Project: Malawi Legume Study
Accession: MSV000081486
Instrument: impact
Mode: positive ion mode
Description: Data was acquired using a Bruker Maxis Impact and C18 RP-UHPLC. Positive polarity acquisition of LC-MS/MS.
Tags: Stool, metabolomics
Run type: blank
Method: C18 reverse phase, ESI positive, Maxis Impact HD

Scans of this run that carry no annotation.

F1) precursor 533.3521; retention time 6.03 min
Large (above 15% of base peak): 533.3530 | Small (below 15%): 202.0428,221.0359,223.1311,240.1343,252.0093,437.1594,488.9858,508.2328,531.3381

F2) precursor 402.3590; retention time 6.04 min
Large (above 15% of base peak): 283.2692,284.2693,297.2965,299.1613,402.3648 | Small (below 15%): 84.9625,301.1599,357.2514,367.0024,400.2317

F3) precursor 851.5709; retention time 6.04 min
Large (above 15% of base peak): 851.5720 | Small (below 15%): 172.9443,281.9955,493.6740,527.3201,551.0053,705.3878,774.0792,787.4944,848.6311

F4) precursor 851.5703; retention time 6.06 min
Large (above 15% of base peak): 851.5720 | Small (below 15%): 133.0929,297.1728,331.2131,709.4569,757.5878,775.6414,809.9730,848.6426,849.6371

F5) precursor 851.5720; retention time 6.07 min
Large (above 15% of base peak): 851.5707 | Small (below 15%): 312.8360,327.1789,338.0993,390.9900,395.2729,809.0648,848.5140,848.6218,849.5455

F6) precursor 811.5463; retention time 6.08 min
Large (above 15% of base peak): 115.0760,184.0748,811.5377 | Small (below 15%): 89.0535,116.0783,214.8797,282.2878,355.0572,552.5397,553.5349

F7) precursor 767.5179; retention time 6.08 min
Large (above 15% of base peak): 767.5154 | Small (below 15%): 166.0561,390.9656,508.5114,619.2672,687.0152,708.9941,717.4441,746.5131,765.2773

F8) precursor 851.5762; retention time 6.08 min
Large (above 15% of base peak): 851.5739 | Small (below 15%): 389.3958,673.5050,710.7818,733.0977,814.0392,830.6970,847.6005,848.6280,849.6792

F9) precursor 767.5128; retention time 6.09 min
Large (above 15% of base peak): 767.5141 | Small (below 15%): 208.0729,244.0318,269.0308,344.8812,377.1768,447.1753,574.7745,613.9928,763.5638

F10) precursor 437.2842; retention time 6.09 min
Large (above 15% of base peak): 437.2800 | Small (below 15%): 85.0991,117.0966,157.0872,165.0418,199.1025,366.1214,381.2278,394.0052,394.2358

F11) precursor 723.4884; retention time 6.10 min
Large (above 15% of base peak): 723.4901 | Small (below 15%): 309.1983,550.4619,553.1849,591.8345,624.1008,681.0255,701.5148,719.3307,720.5461

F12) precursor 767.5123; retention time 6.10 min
Large (above 15% of base peak): 767.5140 | Small (below 15%): 89.0573,250.9139,295.0231,436.6742,464.9970,641.0400,728.9950,736.9653,763.5546

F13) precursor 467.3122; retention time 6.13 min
Large (above 15% of base peak): 467.3108 | Small (below 15%): 186.1312,271.9690,287.0120,294.3104,403.0294,413.3214,464.3090,464.8219,465.1747

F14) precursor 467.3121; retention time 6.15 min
Large (above 15% of base peak): 467.3097 | Small (below 15%): 117.0903,250.9124,281.1925,289.1305,353.8738,421.0215,434.7813,464.3117,464.8084

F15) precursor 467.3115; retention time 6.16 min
Large (above 15% of base peak): 467.3104 | Small (below 15%): 168.1314,232.1456,366.2947,380.7647,382.7627,424.9536,464.3069,464.8099,465.3040

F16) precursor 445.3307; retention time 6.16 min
Large (above 15% of base peak): 117.0914,146.1135,175.1345,233.1771,291.2193 | Small (below 15%): 99.0798,118.0957,133.0838,251.1869,443.3328

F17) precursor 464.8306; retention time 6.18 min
Large (above 15% of base peak): 81.0320,117.0929,175.1302,186.1258,203.1105,213.1118,233.1764,291.2153,294.3087,463.2715

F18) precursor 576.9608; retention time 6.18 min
Large (above 15% of base peak): 242.2852 | Small (below 15%): 123.0836,243.2901,244.3072,268.8994,412.2644,556.5267,573.8552,574.4660,575.3854

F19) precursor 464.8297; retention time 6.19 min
Large (above 15% of base peak): 117.0920,155.0678,186.1223,191.0614,215.1382,231.0921,263.1179,271.1680,459.3136,463.2911

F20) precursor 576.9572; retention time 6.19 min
Large (above 15% of base peak): 242.2841 | Small (below 15%): 260.0184,331.9149,367.9054,473.0350,507.0347,528.3538,532.0352,533.0165,573.3436

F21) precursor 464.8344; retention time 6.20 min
Large (above 15% of base peak): 81.0315,117.0924,186.1238,212.2319,313.2057,389.2509,463.2835 | Small (below 15%): 135.0986,220.0185,307.1452

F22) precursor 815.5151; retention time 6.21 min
Large (above 15% of base peak): 184.0720,815.5143 | Small (below 15%): 100.9510,175.0960,185.0863,552.5344,553.5237,811.6094,813.5571,813.6870

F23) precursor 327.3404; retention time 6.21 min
Large (above 15% of base peak): 77.0035,95.0162,310.3110,311.3191,327.3410 | Small (below 15%): 100.0728,112.0690,119.0858,250.9426,312.3098

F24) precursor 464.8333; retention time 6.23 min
Large (above 15% of base peak): 101.0576,133.0841,144.0696,157.1024,286.8503,463.2811 | Small (below 15%): 99.0828,262.0742,310.0370,406.1073

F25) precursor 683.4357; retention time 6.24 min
Large (above 15% of base peak): 683.4340 | Small (below 15%): 177.1112,234.9196,340.2944,342.7213,381.2078,447.1400,597.3217,680.3683,681.5369

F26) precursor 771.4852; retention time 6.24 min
Large (above 15% of base peak): 771.4884 | Small (below 15%): 177.1090,214.8792,356.7125,365.9685,685.3777,686.3849,712.5685,737.9888,767.5320

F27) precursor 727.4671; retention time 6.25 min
Large (above 15% of base peak): 727.4637 | Small (below 15%): 271.1439,293.1789,387.1459,531.9763,544.5274,598.8889,645.4008,655.4046,705.0773

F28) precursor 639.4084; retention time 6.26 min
Large (above 15% of base peak): 639.4081 | Small (below 15%): 204.0891,257.1465,303.9955,307.1206,391.1989,512.3833,553.3026,619.7839,636.4406

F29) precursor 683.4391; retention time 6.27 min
Large (above 15% of base peak): 683.4383 | Small (below 15%): 206.8977,215.0898,243.1232,347.1744,496.4170,539.5419,566.7841,597.2779,598.3279

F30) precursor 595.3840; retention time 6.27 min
Large (above 15% of base peak): 595.3869 | Small (below 15%): 133.0900,152.8910,269.9257,388.8113,470.8427,506.3306,519.6606,552.1016,593.2188

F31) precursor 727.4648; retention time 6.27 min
Large (above 15% of base peak): 727.4656 | Small (below 15%): 177.1192,221.1408,243.1334,250.0549,264.2538,331.1647,447.0350,725.0762,725.5255

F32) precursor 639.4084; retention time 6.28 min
Large (above 15% of base peak): 639.4092 | Small (below 15%): 201.0260,242.2915,276.9483,438.3747,553.3219,630.7532,636.4415,637.3415,637.8120

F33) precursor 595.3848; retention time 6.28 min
Large (above 15% of base peak): 595.3829 | Small (below 15%): 88.0755,156.0775,171.0163,258.1541,312.9386,509.2906,551.0287,563.3889,592.4476

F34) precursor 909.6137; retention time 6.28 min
Large (above 15% of base peak): 909.6193 | Small (below 15%): 115.0748,136.9285,196.0546,221.0223,485.0779,784.1373,834.0315,906.6157,906.6638

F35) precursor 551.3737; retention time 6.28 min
Large (above 15% of base peak): 111.0312,125.0728,133.0869,201.0119,219.1548,296.8583,311.2026,461.2756,478.3573,509.5164

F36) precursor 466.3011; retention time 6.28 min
Large (above 15% of base peak): 223.1235,347.6980,463.3007,464.3081,466.3071 | Small (below 15%): 186.1280,199.1001,244.1401,261.1603,463.7942

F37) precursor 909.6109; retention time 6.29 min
Large (above 15% of base peak): 909.6166 | Small (below 15%): 117.0922,157.0278,617.0396,675.0342,865.0085,905.6600,906.6722,906.9842,907.6682

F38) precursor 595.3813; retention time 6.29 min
Large (above 15% of base peak): 595.3864 | Small (below 15%): 99.9850,155.0702,213.1340,242.9308,286.9557,509.2659,554.6296,576.5385,593.3900

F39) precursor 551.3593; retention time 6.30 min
Large (above 15% of base peak): 551.3594 | Small (below 15%): 133.0761,287.1523,291.0164,295.0251,369.3418,412.3968,488.0122,497.6802,520.0319

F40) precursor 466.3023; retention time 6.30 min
Large (above 15% of base peak): 464.3035,466.3090 | Small (below 15%): 117.0914,210.1122,267.8275,294.3141,295.3327,421.1664,429.2557,463.3027

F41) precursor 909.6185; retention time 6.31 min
Large (above 15% of base peak): 909.6160 | Small (below 15%): 117.0913,210.9725,347.3734,479.7460,802.6479,872.7184,889.6786,906.6849,907.6536

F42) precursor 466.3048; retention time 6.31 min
Large (above 15% of base peak): 466.3022 | Small (below 15%): 117.0894,175.1345,201.1076,208.9828,209.0677,389.2628,463.2656,463.2984,464.3071

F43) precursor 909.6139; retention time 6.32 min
Large (above 15% of base peak): 909.6162 | Small (below 15%): 299.0544,561.3624,631.0717,668.5533,769.3608,905.6547,906.4588,906.6740,907.6584

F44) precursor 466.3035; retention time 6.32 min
Large (above 15% of base peak): 463.2953,466.2982 | Small (below 15%): 115.0341,186.1285,205.1044,290.1427,324.0117,336.8010,463.7979,464.2951

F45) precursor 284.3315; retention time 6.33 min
Large (above 15% of base peak): 284.3346 | Small (below 15%): 83.0880,121.1032,125.1023,128.9835,153.1315,167.1398,173.0581,191.1888,201.1500

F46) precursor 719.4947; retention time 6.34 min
Large (above 15% of base peak): 719.4948 | Small (below 15%): 160.9640,184.0698,510.9389,639.6391,645.5679,678.4528,685.0174,692.6090,708.2804

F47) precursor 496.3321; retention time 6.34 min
Large (above 15% of base peak): 496.3308 | Small (below 15%): 101.0818,117.0892,233.1778,303.1171,327.2072,423.2899,441.2800,451.2636,461.5546

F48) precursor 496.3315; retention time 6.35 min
Large (above 15% of base peak): 496.3323 | Small (below 15%): 81.0322,166.0959,173.0277,187.1261,241.2206,313.2782,341.3596,435.2125,493.3332

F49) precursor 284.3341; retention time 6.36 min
Large (above 15% of base peak): 284.3327 | Small (below 15%): 85.1015,125.0977,136.1156,165.1691,173.0615,181.1371,191.1851,242.2889,253.0761

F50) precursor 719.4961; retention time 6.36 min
Large (above 15% of base peak): 719.4969 | Small (below 15%): 184.0826,215.0406,284.0990,385.0802,407.0417,653.0699,668.0132,677.4637,679.4581

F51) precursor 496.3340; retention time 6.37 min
Large (above 15% of base peak): 496.3339 | Small (below 15%): 117.0925,133.0857,175.1268,176.0241,184.0799,313.2816,493.3242,493.8298,494.3093

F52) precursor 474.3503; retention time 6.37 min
Large (above 15% of base peak): 117.0912,146.1106,175.1340,233.1730 | Small (below 15%): 108.0852,113.0002,118.0017,204.1552,262.2007,474.3501

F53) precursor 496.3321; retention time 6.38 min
Large (above 15% of base peak): 496.3328 | Small (below 15%): 81.0298,117.0934,157.1065,215.1514,233.1801,493.3219,493.8237,494.3196,494.8233

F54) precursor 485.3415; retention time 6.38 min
Large (above 15% of base peak): 81.0314,117.0908,175.1315,186.1248,215.1500,233.1739,255.1576,291.2112,389.2671 | Small (below 15%): 244.1690

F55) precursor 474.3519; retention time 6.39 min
Large (above 15% of base peak): 99.0782,115.0748,117.0914,146.1127,175.1329,233.1769 | Small (below 15%): 108.0859,118.0937,135.1029,474.3454

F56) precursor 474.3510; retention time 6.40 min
Large (above 15% of base peak): 117.0912,175.1339,233.1757 | Small (below 15%): 99.0798,115.0783,135.1029,146.1138,176.1382,234.1786,291.2128

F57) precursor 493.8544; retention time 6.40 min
Large (above 15% of base peak): 81.0327,99.0818,117.0909,139.0731,175.1349,186.1307,203.1108,215.1456,232.1341,405.2108

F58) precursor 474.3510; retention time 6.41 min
Large (above 15% of base peak): 117.0908,146.1120,175.1335,233.1756 | Small (below 15%): 99.0802,118.0961,176.1363,204.1515,234.1784,291.2161

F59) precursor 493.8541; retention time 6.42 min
Large (above 15% of base peak): 81.0281,99.0818,117.0915,175.1293,186.1255,215.1479,232.1332,234.1705,244.1647,307.1392

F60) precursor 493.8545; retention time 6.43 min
Large (above 15% of base peak): 81.0305,117.0931,157.1033,175.1397,186.1287,215.1469,290.1714,291.2152,429.2860,485.8441

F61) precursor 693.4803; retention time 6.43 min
Large (above 15% of base peak): 693.4796 | Small (below 15%): 290.2276,416.2399,430.1861,552.5410,565.5713,569.2741,648.5803,661.0681,673.5300

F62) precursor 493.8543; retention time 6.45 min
Large (above 15% of base peak): 81.0307,82.0345,117.0895,175.1360,186.1237,203.1127,215.1452,233.1801,244.1617,371.2464

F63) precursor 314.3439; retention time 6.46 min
Large (above 15% of base peak): 312.3653,314.3433 | Small (below 15%): 99.0800,140.9156,149.0597,161.0641,172.2073,185.1546,277.0671,296.3376

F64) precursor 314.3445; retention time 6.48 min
Large (above 15% of base peak): 314.3435 | Small (below 15%): 101.0227,107.0532,149.0575,172.2086,227.1421,235.0081,296.3376,312.2729,312.3613

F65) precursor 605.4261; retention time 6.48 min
Large (above 15% of base peak): 605.4282 | Small (below 15%): 89.0597,145.0058,221.1379,231.1470,244.0352,292.2282,342.3073,343.1764,501.0342

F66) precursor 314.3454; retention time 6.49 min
Large (above 15% of base peak): 312.3652,314.3439 | Small (below 15%): 118.0765,149.0616,280.2430,281.2438,284.2637,289.1799,296.3383,297.3400

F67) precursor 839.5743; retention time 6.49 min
Large (above 15% of base peak): 839.5676 | Small (below 15%): 184.0678,242.2886,298.1946,387.2600,419.2798,514.9510,541.5385,751.5161,835.6180

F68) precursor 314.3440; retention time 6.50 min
Large (above 15% of base peak): 149.0599,312.3611,314.3422 | Small (below 15%): 81.0687,148.0120,185.1219,203.1261,205.0413,248.8755,265.9998

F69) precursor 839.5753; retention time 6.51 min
Large (above 15% of base peak): 839.5746 | Small (below 15%): 85.0963,146.9538,202.0260,204.0875,242.1441,296.1756,536.2084,577.5094,835.5220

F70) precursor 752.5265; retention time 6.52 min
Large (above 15% of base peak): 752.5223 | Small (below 15%): 157.1262,243.0032,495.0156,662.3423,678.0045,716.5579,732.0816,734.4454,750.9633

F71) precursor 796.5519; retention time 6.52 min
Large (above 15% of base peak): 796.5488 | Small (below 15%): 184.0728,423.2295,538.5176,703.4575,733.4104,743.0231,761.5565,793.4936,794.4874

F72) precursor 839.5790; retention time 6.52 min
Large (above 15% of base peak): 839.5723 | Small (below 15%): 192.0167,536.7486,623.0486,754.3596,755.0218,780.0279,826.0751,835.6304,836.6332

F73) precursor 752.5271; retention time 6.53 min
Large (above 15% of base peak): 752.5287 | Small (below 15%): 83.0872,436.2146,441.5280,582.0973,599.3337,619.3636,636.5649,749.4734,749.9353

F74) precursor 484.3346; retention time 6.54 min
Large (above 15% of base peak): 81.0320,101.0976,115.0734,117.0930,118.0943,157.0900,186.1320,299.2545,313.2719,482.2987

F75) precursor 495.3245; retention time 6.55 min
Large (above 15% of base peak): 495.3237 | Small (below 15%): 84.0816,186.1277,233.1756,265.2090,313.2691,395.2114,486.8236,492.3180,493.2979

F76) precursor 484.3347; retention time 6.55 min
Large (above 15% of base peak): 81.0309,85.0942,89.0571,99.0818,117.0913,157.1062,175.1339,233.1849,313.1912,313.2721

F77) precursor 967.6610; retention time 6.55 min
Large (above 15% of base peak): 967.6593 | Small (below 15%): 116.0732,135.1054,714.3596,827.0376,914.0500,915.0378,955.3759,964.7172,965.7247

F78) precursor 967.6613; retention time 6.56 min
Large (above 15% of base peak): 967.6589 | Small (below 15%): 117.0899,177.0585,203.0054,322.0322,909.5939,921.8509,922.8348,954.9598,964.6979

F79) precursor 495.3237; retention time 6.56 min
Large (above 15% of base peak): 495.3228 | Small (below 15%): 81.0310,113.1322,117.0961,214.1254,221.1476,313.2718,484.8476,492.8054,493.8216

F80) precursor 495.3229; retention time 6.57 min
Large (above 15% of base peak): 495.3219 | Small (below 15%): 101.0585,117.0901,177.1141,252.1448,313.2731,317.7032,487.4424,492.3132,492.8271

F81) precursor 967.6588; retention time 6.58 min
Large (above 15% of base peak): 967.6583 | Small (below 15%): 117.0905,136.0787,219.9940,331.0159,398.9095,399.7783,498.3137,953.5778,965.7329

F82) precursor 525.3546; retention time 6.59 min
Large (above 15% of base peak): 525.3537 | Small (below 15%): 117.0908,175.1299,177.1104,215.1432,341.3075,421.2723,509.4098,522.3453,522.8549

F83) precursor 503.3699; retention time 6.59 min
Large (above 15% of base peak): 117.0924,146.1168,175.1340,233.1752,501.3401 | Small (below 15%): 81.0319,118.0926,204.1544,429.0419,501.5714

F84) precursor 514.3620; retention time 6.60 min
Large (above 15% of base peak): 81.0304,117.0915,175.1338,186.1246,215.1445,233.1802 | Small (below 15%): 157.1045,291.2180,371.2385,447.2959

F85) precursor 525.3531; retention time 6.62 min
Large (above 15% of base peak): 525.3539 | Small (below 15%): 81.0309,89.0592,117.0892,175.1327,186.1218,341.3027,509.4031,522.3462,522.8431

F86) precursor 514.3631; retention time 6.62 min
Large (above 15% of base peak): 81.0304,117.0909,175.1354,186.1251,233.1757 | Small (below 15%): 99.0784,118.0974,157.1030,244.1653,291.2202

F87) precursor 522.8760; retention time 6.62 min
Large (above 15% of base peak): 117.0914,154.0772,175.1313,186.1225,187.1251,215.1457,233.1808,244.1680,291.2158,341.3064

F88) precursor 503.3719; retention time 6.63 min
Large (above 15% of base peak): 117.0914,175.1339,233.1740 | Small (below 15%): 99.0790,101.0953,118.0962,146.1141,204.1543,234.1785,291.2192

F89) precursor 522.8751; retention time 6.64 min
Large (above 15% of base peak): 81.0324,117.0920,175.1345,186.1230,203.1131,215.1391,233.1759,291.2161,341.3103 | Small (below 15%): 99.0818

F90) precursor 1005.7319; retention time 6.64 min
Large (above 15% of base peak): 117.0907,175.1348,233.1749,291.2210,349.2619,1005.7283 | Small (below 15%): 407.3022,465.3401,523.3873,639.4786

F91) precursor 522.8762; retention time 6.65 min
Large (above 15% of base peak): 81.0293,117.0911,175.1333,186.1273,215.1453,244.1651,273.1919,313.1962,341.3220,514.3400

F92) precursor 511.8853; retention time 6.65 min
Large (above 15% of base peak): 81.0301,117.0907,175.1343,186.1261,215.1447,233.1766,291.2188 | Small (below 15%): 89.0601,99.0801,389.2508

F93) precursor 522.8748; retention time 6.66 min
Large (above 15% of base peak): 81.0301,99.0797,117.0907,175.1336,186.1260,215.1457,233.1761,291.2151,514.3630 | Small (below 15%): 389.2634

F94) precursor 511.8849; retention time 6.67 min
Large (above 15% of base peak): 81.0296,117.0914,175.1345,186.1245,215.1473,233.1758,313.1988,389.2533 | Small (below 15%): 291.2179,447.2959

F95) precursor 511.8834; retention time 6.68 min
Large (above 15% of base peak): 81.0304,117.0907,157.1032,175.1355,186.1228,233.1781,291.2211,313.2057 | Small (below 15%): 389.2500,447.2973

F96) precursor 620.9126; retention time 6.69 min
Large (above 15% of base peak): 243.9454,245.9389,246.9213,247.9348,393.9747,413.9780,477.9867,540.0067,558.0267,620.9172

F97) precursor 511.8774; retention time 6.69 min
Large (above 15% of base peak): 81.0303,117.0902,118.0940,157.1038,175.1342,186.1249,215.1483,233.1780,244.1666,389.2534

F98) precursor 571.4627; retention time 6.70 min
Large (above 15% of base peak): 85.1037,87.0494,89.0604,133.0856,157.0664,371.2265,517.0193,518.5569,553.4449,569.5336

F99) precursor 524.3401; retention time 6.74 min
Large (above 15% of base peak): 341.3037,524.3460 | Small (below 15%): 117.0952,186.1250,235.1660,435.5059,509.4252,521.2794,522.3660,522.6105

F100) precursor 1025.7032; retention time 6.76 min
Large (above 15% of base peak): 1025.6979 | Small (below 15%): 154.8939,180.8811,268.1490,310.0522,683.1099,687.1595,1020.1183,1022.7639,1023.7609
